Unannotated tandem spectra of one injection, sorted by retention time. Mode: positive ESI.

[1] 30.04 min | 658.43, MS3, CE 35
M/Z: 310.308,561.341,571.338,407.318,464.236,349.327,640.297,252.099,446.346,212.992,543.321,321.248,572.268,630.102,270.209,367.395,311.421,612.463,262.026,223.955
rel. int.: 100.0,84.8,74.1,50.0,29.6,27.4,22.4,16.0,12.9,11.1,4.8,4.6,3.8,3.1,3.0,2.9,2.9,2.8,2.2,2.1

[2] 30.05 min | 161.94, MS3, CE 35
M/Z: 144.950
rel. int.: 100.0

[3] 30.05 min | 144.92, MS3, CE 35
M/Z: 72.886
rel. int.: 100.0

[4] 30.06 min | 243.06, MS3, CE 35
M/Z: 197.032,224.966,132.038
rel. int.: 100.0,82.0,12.8

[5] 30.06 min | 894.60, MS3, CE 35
M/Z: 797.565,658.469,561.418,700.517,755.551,798.766,310.314,571.289,682.092,349.382,488.611,850.643,431.188,756.774,363.351,796.352,665.561
rel. int.: 100.0,22.4,12.5,9.8,7.2,5.5,4.9,4.4,3.6,3.2,3.0,2.8,2.6,2.4,2.1,2.1,2.0

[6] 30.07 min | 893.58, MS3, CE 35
M/Z: 797.718,796.689,658.322,561.334,876.644,700.457,316.485,849.502,682.710,851.332,831.665,681.577,382.747,414.426,430.143,603.554,755.492,477.215,406.596,567.736,333.474,488.468
rel. int.: 100.0,83.4,39.4,38.8,38.7,38.4,25.4,18.4,16.9,15.3,14.3,11.4,10.7,9.8,8.7,6.6,6.6,6.3,5.9,5.7,5.2,5.2

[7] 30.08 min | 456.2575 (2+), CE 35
M/Z: 398.966,658.423,602.443,254.181,350.440,310.244,699.505,505.412,659.490,407.278,447.518,603.440,700.445,213.104,301.749,506.426,255.256,311.272
rel. int.: 100.0,55.0,33.6,31.6,22.4,21.1,20.1,18.6,15.4,10.6,9.2,8.9,6.2,5.3,3.5,3.4,3.2,2.1

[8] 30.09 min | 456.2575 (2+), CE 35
M/Z: 398.981,658.405,602.410,254.143,350.462,659.380,699.453,310.205,505.424,407.319,603.402,399.855,700.589,447.249,213.124,302.104,255.212,311.263,506.486,660.619,448.067,408.340
rel. int.: 100.0,55.9,33.8,32.7,27.8,22.9,21.2,19.5,16.7,14.3,10.7,9.2,8.8,7.7,6.2,4.6,3.9,3.9,3.7,2.9,2.9,2.8

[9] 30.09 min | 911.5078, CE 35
M/Z: 894.601,893.588,814.567,658.498,755.532,797.712,895.602,796.593,561.304,505.459,717.553,869.382,488.519,310.307,852.529,428.386,333.238,523.561,659.338
rel. int.: 100.0,66.6,53.7,26.0,20.9,8.7,8.0,7.7,7.6,6.3,5.2,3.0,2.8,2.6,2.4,2.2,2.2,2.2,2.0

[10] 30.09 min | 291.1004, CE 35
M/Z: 161.990,144.955,273.075,245.217,274.108,124.053,255.095,229.153
rel. int.: 100.0,50.8,29.0,18.2,10.6,5.9,3.4,2.9

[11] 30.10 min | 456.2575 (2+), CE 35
M/Z: 399.311,659.443,254.167,603.479,658.377,350.956,310.184,602.553,700.461,255.287,506.454,660.531,448.102,505.324,408.439,311.170,350.242,407.375,699.618,213.184,302.007,604.484
rel. int.: 100.0,44.4,26.2,26.1,24.7,20.2,15.4,13.4,11.8,10.8,10.2,10.1,9.3,8.0,7.5,6.9,5.9,5.9,5.3,5.2,4.6,4.5

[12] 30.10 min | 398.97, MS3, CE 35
M/Z: 350.336,301.720,302.396,224.884,377.896,389.774,272.230,385.151,155.134,279.672,254.126,195.099,125.898,342.357,321.347,253.182,376.670,349.092
rel. int.: 100.0,60.2,18.8,15.1,14.0,8.1,6.6,6.4,3.3,2.8,2.8,2.8,2.7,2.5,2.4,2.3,2.3,2.0

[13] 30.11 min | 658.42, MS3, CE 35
M/Z: 310.317,561.397,571.277,464.362,407.260,349.219,213.156,252.130,447.264,446.451,640.256,589.398,543.473,345.395,612.589,357.233,641.251,572.462,562.453
rel. int.: 100.0,94.5,69.4,67.2,51.2,26.5,24.0,20.2,12.5,12.2,12.0,10.6,6.9,5.9,4.7,3.6,2.5,2.4,2.1

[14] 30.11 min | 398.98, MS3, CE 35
M/Z: 350.382,301.772,384.926,389.994,377.978,224.651,287.887,195.104,377.151,349.361,272.001,125.759,328.280,368.902,333.853,211.971,351.416,390.625,279.829,385.870,223.565
rel. int.: 100.0,70.5,21.4,21.2,11.3,6.1,6.0,5.9,5.8,4.7,4.5,4.5,3.7,3.5,3.4,3.3,3.2,3.0,2.9,2.6,2.0

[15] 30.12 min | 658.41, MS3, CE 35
M/Z: 310.194,571.415,407.218,561.429,464.542,446.384,349.090,213.122,572.477,223.434,640.521,311.261,543.258,625.690,562.347,252.042,261.919,400.275,252.812,408.012
rel. int.: 100.0,85.0,79.5,62.7,35.7,20.6,16.7,16.0,13.3,11.8,10.6,10.0,9.5,8.3,6.6,5.3,4.0,3.8,3.2,3.0

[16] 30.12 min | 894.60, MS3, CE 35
M/Z: 797.420,658.383,700.681,755.783,877.937,850.746,756.438,407.481,614.573,488.406
rel. int.: 100.0,33.3,11.5,10.1,5.6,5.3,4.6,3.7,2.4,2.1

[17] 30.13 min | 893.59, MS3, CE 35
M/Z: 797.571,796.534,876.399,658.652,333.277,700.481,755.588,561.361,407.213,316.257,464.367,310.221,657.971,488.401,699.595,850.534,470.527,446.464,682.604,334.562,515.525,571.686
rel. int.: 100.0,70.8,36.3,21.6,14.6,11.3,11.1,10.1,10.0,9.5,9.0,6.1,5.7,4.8,4.8,4.4,4.1,3.6,3.6,3.5,3.5,3.3

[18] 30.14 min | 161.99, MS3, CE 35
M/Z: 144.942
rel. int.: 100.0

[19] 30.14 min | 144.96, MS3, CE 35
M/Z: 72.908
rel. int.: 100.0

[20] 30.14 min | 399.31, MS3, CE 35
M/Z: 350.539,301.915,225.215,224.601,271.901,351.348,377.603,385.473,321.082,194.919,349.373,352.362,378.390,195.800,272.650,384.809,280.147,322.145,389.798,127.167,302.824
rel. int.: 100.0,70.9,15.9,14.0,10.6,9.9,9.9,8.5,8.4,6.5,5.8,5.7,5.6,5.0,4.6,4.5,3.7,3.6,2.6,2.2,2.1

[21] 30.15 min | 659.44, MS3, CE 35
M/Z: 562.497,310.261,311.275,572.419,408.309,465.335,407.431,350.417,544.352,561.711,349.320,641.640,214.236,447.326,213.100,351.305,253.121,587.707,563.529,464.418,265.094,270.266
rel. int.: 100.0,97.1,78.2,75.0,55.1,53.6,44.5,40.4,32.1,32.0,30.5,23.2,19.6,17.3,16.9,8.7,8.2,7.6,7.5,7.4,7.3,7.0

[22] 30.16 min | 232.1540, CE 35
M/Z: 172.954,84.938,154.849
rel. int.: 100.0,32.6,3.0

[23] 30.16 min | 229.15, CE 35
M/Z: 116.042,85.991,211.030
rel. int.: 100.0,5.5,2.6

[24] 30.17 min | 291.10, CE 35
M/Z: 161.909,273.095,245.108,144.899,124.070,274.116,170.091,229.214,206.018,224.014,228.012,255.059
rel. int.: 100.0,64.4,46.4,39.9,13.1,5.8,5.6,4.3,4.2,2.9,2.7,2.6

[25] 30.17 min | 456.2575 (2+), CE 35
M/Z: 399.397,659.441,350.739,603.449,658.393,254.248,700.546,602.441,660.423,310.119,255.154,506.429,398.787,311.329,604.385,699.752,400.413,407.274,505.388,448.145,408.321,701.477
rel. int.: 100.0,75.7,41.4,37.5,36.6,36.5,27.5,21.2,19.2,18.9,16.1,14.2,14.1,13.6,10.7,10.3,9.7,9.7,9.7,9.5,8.9,7.1

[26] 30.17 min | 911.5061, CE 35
M/Z: 894.702,895.670,815.634,814.552,659.443,893.611,755.581,756.481,658.455,798.499,797.598,505.478,870.785,853.521,877.830,488.364,621.581,896.688,718.306,851.169,407.432,725.681
rel. int.: 100.0,95.7,46.6,26.7,19.8,15.6,14.3,13.5,13.1,11.6,6.8,6.4,5.7,5.2,4.9,4.5,4.2,4.1,3.9,3.8,3.0,2.6

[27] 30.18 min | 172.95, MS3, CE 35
M/Z: 84.926,154.653
rel. int.: 100.0,9.8

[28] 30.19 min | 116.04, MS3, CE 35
M/Z: 69.904
rel. int.: 100.0

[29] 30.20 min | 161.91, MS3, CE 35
M/Z: 144.873
rel. int.: 100.0

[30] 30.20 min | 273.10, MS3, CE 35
M/Z: 245.236,255.044,229.053,206.080,227.233,187.934
rel. int.: 100.0,25.5,16.8,14.2,4.3,2.5

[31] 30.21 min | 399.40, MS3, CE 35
M/Z: 350.662,301.985,385.251,369.587,302.819,351.429,224.525,272.551,349.236,321.134,377.189,385.875,378.234,225.130,194.823,251.958,288.711
rel. int.: 100.0,33.4,17.5,14.6,12.6,11.4,9.3,8.6,7.3,6.0,5.9,5.7,5.1,5.0,4.1,3.2,2.4

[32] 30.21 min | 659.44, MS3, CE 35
M/Z: 572.450,310.245,311.178,465.374,408.478,562.435,407.368,464.217,349.025,350.325,641.548,571.526,543.398,544.359,561.591,292.979,563.557,252.153,214.244,225.138,213.099,517.540
rel. int.: 100.0,52.6,48.1,40.3,32.5,28.1,25.2,23.1,20.5,19.5,18.9,17.8,11.2,11.1,9.7,9.2,6.6,6.5,6.4,6.0,5.8,4.7

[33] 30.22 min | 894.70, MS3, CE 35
M/Z: 797.482,798.524,877.561,756.383,701.694,461.472,489.425,658.750,851.482,659.432,407.336,488.444,367.277,700.386,316.067,852.616,752.589,632.708,449.243,310.361,487.052,334.672
rel. int.: 100.0,91.7,22.0,16.9,14.8,12.1,11.9,10.4,10.2,9.0,8.7,8.6,7.2,7.1,5.3,4.9,4.7,4.4,4.2,3.9,3.9,3.6

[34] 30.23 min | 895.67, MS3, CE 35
M/Z: 798.642,797.630,488.508,603.707,659.428,780.547,851.667,682.647,562.346,701.547,403.166,489.447,756.467,658.503,490.429,573.379,585.571,652.315,292.571,561.398,507.221
rel. int.: 100.0,27.9,14.8,14.6,12.7,12.6,12.2,8.1,7.6,7.3,5.2,5.1,3.9,3.8,3.5,3.0,2.8,2.8,2.2,2.2,2.1

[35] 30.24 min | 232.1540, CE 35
M/Z: 172.930,84.908,144.045
rel. int.: 100.0,32.4,3.7

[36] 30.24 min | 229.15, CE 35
M/Z: 115.891,85.992,70.023,211.051,183.133
rel. int.: 100.0,5.5,3.5,3.4,2.8

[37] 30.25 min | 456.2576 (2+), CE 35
M/Z: 399.167,659.445,658.460,350.496,254.160,602.436,603.474,400.040,505.342,310.174,506.445,699.470,700.532,407.279,311.110,408.348,660.488,255.262,447.889,213.080,604.584,701.463
rel. int.: 100.0,45.6,37.7,27.0,26.3,22.6,21.8,20.1,15.2,13.2,13.0,11.2,11.1,10.2,9.6,9.2,9.1,9.1,5.0,3.9,3.8,3.1

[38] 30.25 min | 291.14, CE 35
M/Z: 273.121,245.170,161.984,144.997,124.069,170.083,229.189,255.221,206.067,151.984,274.113,224.057
rel. int.: 100.0,73.7,60.0,31.4,18.7,10.0,7.1,4.7,4.5,4.2,3.4,2.6

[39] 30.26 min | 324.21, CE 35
M/Z: 268.155,212.051,314.921
rel. int.: 100.0,3.1,2.5

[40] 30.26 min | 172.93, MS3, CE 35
M/Z: 84.901,154.367,155.009
rel. int.: 100.0,4.5,3.9

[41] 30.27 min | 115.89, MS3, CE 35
M/Z: 69.966
rel. int.: 100.0

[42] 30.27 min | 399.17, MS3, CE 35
M/Z: 350.628,301.938,351.406,378.348,385.205,195.035,377.461,225.214,272.690,321.180,302.795,224.605,271.867,320.513,254.532,310.386,390.364,334.859,391.804,281.645,126.006,181.642
rel. int.: 100.0,86.5,22.3,12.3,11.8,11.6,10.2,8.5,7.0,6.3,6.3,5.9,5.6,5.4,5.2,5.1,4.4,4.0,3.4,3.3,2.5,2.4

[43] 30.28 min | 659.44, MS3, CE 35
M/Z: 562.354,311.250,310.195,641.394,465.366,407.358,572.581,408.734,349.203,195.008,571.351,252.152,213.000,350.298,331.712
rel. int.: 100.0,57.5,57.4,48.1,37.8,24.5,22.3,17.8,15.1,8.7,8.5,7.9,7.7,6.4,4.3

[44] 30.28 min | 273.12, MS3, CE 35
M/Z: 245.139,229.227,255.185,205.992
rel. int.: 100.0,24.0,16.2,10.3

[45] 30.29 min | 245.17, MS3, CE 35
M/Z: 227.094,228.148,174.021,186.144,149.018
rel. int.: 100.0,50.4,42.1,7.7,2.6

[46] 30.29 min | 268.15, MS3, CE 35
M/Z: 212.116,252.107
rel. int.: 100.0,8.2

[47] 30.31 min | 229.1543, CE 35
M/Z: 115.924,69.893,85.967,183.178,210.948
rel. int.: 100.0,5.9,5.4,3.8,3.5

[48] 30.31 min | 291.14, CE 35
M/Z: 273.071,245.143,161.945,144.896,124.061,170.084,229.187,255.152,206.015,224.179,151.880,274.042,228.152
rel. int.: 100.0,93.5,39.3,22.7,20.0,14.0,8.3,5.7,5.5,5.0,3.6,2.8,2.5

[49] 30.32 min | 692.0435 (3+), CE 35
M/Z: 822.633,823.280,1934.310,413.150,1982.141,1955.643,431.150,342.112,1892.002,680.270,1912.929,1889.746,858.476,1980.985,1923.966,1813.906,1999.696,670.219,824.444,414.186,659.583,1974.245
rel. int.: 100.0,90.0,69.9,19.0,14.3,13.6,13.3,9.2,8.5,7.4,6.9,6.3,5.8,5.7,5.7,5.3,4.9,3.5,3.3,3.2,3.0,2.8

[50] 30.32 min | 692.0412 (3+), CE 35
M/Z: 1998.564,822.797,1996.980,1924.003,1877.537,1984.370,1884.056,1950.993,342.131
rel. int.: 100.0,20.4,10.2,6.1,3.4,2.9,2.9,2.1,2.0

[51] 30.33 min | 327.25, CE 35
M/Z: 191.094,177.113,203.075,250.872,147.857,193.104,189.051
rel. int.: 100.0,6.2,5.1,4.3,2.4,2.3,2.1

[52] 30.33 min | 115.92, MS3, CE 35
M/Z: 69.987
rel. int.: 100.0

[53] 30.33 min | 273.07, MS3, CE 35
M/Z: 245.148,229.244,255.189,206.026
rel. int.: 100.0,19.4,15.4,7.8

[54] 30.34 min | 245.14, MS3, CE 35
M/Z: 227.296,228.229,174.056,186.257,148.933,183.804
rel. int.: 100.0,47.0,45.4,13.0,5.8,4.1

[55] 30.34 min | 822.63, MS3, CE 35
M/Z: 703.263,749.925,738.915,479.400,804.742,583.238,480.307,813.574,758.589,814.417,547.943,555.660,408.220,451.612,533.345,592.903,795.572,693.761,629.986,610.081,791.310,730.139
rel. int.: 100.0,70.8,46.7,30.4,22.8,21.8,18.5,18.1,12.1,11.4,10.9,10.4,9.7,9.6,8.4,8.1,7.3,6.8,6.6,6.1,5.5,4.8

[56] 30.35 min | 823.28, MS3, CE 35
M/Z: 703.643,813.760,702.988,738.701,479.367,758.422,749.708,694.179,408.399,759.095,572.772,550.352,583.498,451.287,700.581,750.608,695.527,619.322,630.000,480.570,471.410,311.102
rel. int.: 100.0,96.9,85.2,49.5,47.0,30.7,30.4,23.3,21.6,20.0,19.4,19.3,18.6,18.4,17.2,17.1,16.5,16.5,16.0,14.8,13.3,12.9

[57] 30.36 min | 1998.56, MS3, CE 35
M/Z: 1989.179,1952.406,1968.614,1955.157,1987.061,1881.266,1931.062,1996.825,1970.111,1841.929,1913.380,1980.023,1966.300,1914.940,1990.638,1920.543,1974.689,1992.558,1994.957,1782.689,1993.397,1985.383
rel. int.: 100.0,66.1,42.0,34.6,31.3,25.2,17.9,16.8,16.7,14.1,13.2,12.7,12.7,12.3,11.2,6.9,6.8,6.4,6.3,6.2,5.9,5.8

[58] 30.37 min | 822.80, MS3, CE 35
M/Z: 703.089,738.913,749.659,479.315,239.930,813.690,629.861,774.577,773.935,758.623,694.013,741.643,647.489,705.747,583.497,406.611,700.644,694.806,555.559,408.158,665.803,639.650
rel. int.: 100.0,48.5,21.3,19.0,14.1,14.1,12.9,12.5,11.2,10.6,9.2,8.4,8.3,7.3,7.1,6.5,6.1,5.6,5.4,4.7,4.6,4.6

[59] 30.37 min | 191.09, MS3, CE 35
M/Z: 84.042,174.060,122.088,98.015,148.064,107.951,110.043,119.821,134.246
rel. int.: 100.0,68.8,34.6,18.1,17.6,13.1,12.6,7.5,2.2

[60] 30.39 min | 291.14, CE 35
M/Z: 273.111,245.144,123.975,161.948,170.065,145.045,229.246,205.973,224.103,151.876,255.277,227.024
rel. int.: 100.0,93.4,22.3,15.9,9.3,7.3,5.7,4.1,3.9,3.6,3.6,2.1

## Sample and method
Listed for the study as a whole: food metagenome, blank sample
Mass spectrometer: LTQ-FT (Thermo Fisher Scientific)
Sample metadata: food: Pork sausage Vienna; organism: food metagenome
Project: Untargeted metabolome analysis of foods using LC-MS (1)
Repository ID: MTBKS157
